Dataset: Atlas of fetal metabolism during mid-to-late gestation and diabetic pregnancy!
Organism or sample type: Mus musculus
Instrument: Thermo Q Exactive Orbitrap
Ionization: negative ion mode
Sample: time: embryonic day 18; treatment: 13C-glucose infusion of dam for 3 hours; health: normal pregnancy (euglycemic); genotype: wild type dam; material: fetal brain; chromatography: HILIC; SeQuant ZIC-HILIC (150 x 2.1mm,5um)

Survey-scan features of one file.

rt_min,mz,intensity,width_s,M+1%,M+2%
9.91,444.1015,6.5e4,19,-,-
9.91,75.7708,6.3e4,19,-,-
9.91,121.5182,6.2e4,13,-,-
9.91,727.1322,5.9e4,13,-,-
9.91,108.0365,5.7e4,16,-,-
9.91,706.1006,5.5e4,13,-,-
9.91,341.0387,4.2e4,19,-,-
9.91,514.1700,3.7e4,19,-,-
9.91,408.0890,3.6e4,22,-,-
9.91,155.0444,3.1e4,19,-,-
9.91,118.9972,3.0e4,66,-,-
9.91,381.0604,2.8e4,23,-,-
9.91,443.0968,2.7e4,19,-,-
9.91,349.0532,2.4e4,33,-,-
9.91,149.0078,2.4e4,23,-,-
9.91,156.0654,2.2e4,52,-,-
9.91,94.9690,2.1e4,111,-,-
9.91,316.0337,2.1e4,19,-,-
9.91,123.9007,1.6e4,115,-,-
9.91,485.0336,1.6e4,13,-,-
9.96,423.0416,1.3e5,22,16,-
9.96,347.0467,7.4e4,19,-,-
9.96,325.0522,7.1e4,19,23,-
9.96,341.0295,5.6e4,19,-,-
9.96,303.1216,3.5e4,19,-,-
9.96,521.0197,2.9e4,16,-,-
9.96,423.0288,2.8e4,16,-,-
9.96,303.0546,2.7e4,19,-,-
9.96,365.0449,2.1e4,13,-,-
9.96,393.0782,1.7e4,22,-,-
9.96,232.9239,1.4e4,26,-,-
9.96,428.0968,1.3e4,16,-,-
10.02,288.0831,9.2e4,22,-,-
10.02,593.1574,8.5e4,13,-,-
10.02,201.1348,5.3e4,23,-,-
10.02,387.0443,4.1e4,16,-,-
10.02,185.0264,3.8e4,181,-,-
10.02,263.0413,3.5e4,42,-,-
10.02,423.9922,2.5e4,16,-,-
10.02,144.0289,2.4e4,13,-,-
10.02,249.1491,1.9e4,62,-,-
10.02,226.9532,1.1e4,29,-,-
10.07,271.0567,1.3e5,20,-,-
10.07,168.9800,9.1e4,19,-,-
10.07,380.0144,5.6e4,26,-,-
10.07,338.0656,3.8e4,16,-,-
10.07,182.9299,3.4e4,60,-,-
10.07,195.0070,2.6e4,16,-,-
10.07,161.9926,1.6e4,113,-,-
10.12,744.0825,8.3e4,20,28,-
10.12,182.9564,6.7e4,113,-,-
10.12,371.5374,5.5e4,20,-,-
10.12,105.9346,2.7e4,399,-,-
10.12,184.9886,2.2e4,39,-,-
10.12,319.0778,1.3e4,13,-,-
10.18,175.9975,1.2e5,16,-,-
10.18,182.8985,8.3e4,43,-,-
10.18,667.0632,7.1e4,16,52,49
10.18,569.5504,4.7e4,16,54,-
10.18,356.3866,3.5e4,23,-,-
10.18,450.9810,2.2e4,13,-,-
10.18,580.5407,2.1e4,16,-,-
10.18,143.0337,1.4e4,88,-,-
10.18,122.0315,1.1e4,140,-,-
10.23,588.0737,1.8e5,20,21,7
10.23,731.1012,1.0e5,20,29,-
10.23,259.0124,8.8e4,23,-,-
10.23,275.0879,8.1e4,17,-,-
10.23,306.0667,7.1e4,16,25,-
10.23,655.1093,6.9e4,20,28,-
10.23,254.9812,6.7e4,20,-,-
10.23,649.0939,6.3e4,20,34,22
10.23,318.0934,5.3e4,23,-,-
10.23,298.0232,4.3e4,30,-,-
10.23,374.9856,3.5e4,17,-,-
10.23,471.0649,3.2e4,16,-,-
10.23,753.0803,3.0e4,23,-,-
10.23,293.5337,2.9e4,17,-,-
10.23,822.2313,2.8e4,20,-,-
10.23,329.0274,2.6e4,13,-,-
10.23,671.0757,2.2e4,16,-,-
10.23,747.0694,2.1e4,20,-,-
10.23,184.0603,2.0e4,69,-,-
10.23,70.3484,1.8e4,13,-,-
10.23,630.1173,1.8e4,13,-,-
10.23,163.0238,1.2e4,23,-,-
10.29,204.9980,1.6e5,27,-,-
10.29,210.9714,4.3e4,23,-,-
10.29,610.1116,3.9e4,17,-,-
10.29,252.9237,3.0e4,20,-,-
10.29,200.9854,3.0e4,23,-,-
10.29,274.0566,2.3e4,27,-,-
10.29,184.9528,2.1e4,52,-,-
10.29,465.9812,1.6e4,23,-,-
10.29,829.0758,1.6e4,20,-,-
10.29,116.9816,1.5e4,20,-,-
10.29,677.0903,1.3e4,17,-,-
10.29,189.0396,1.2e4,13,-,-
10.29,769.0508,1.2e4,17,-,-
10.34,244.9518,1.1e5,16,-,-
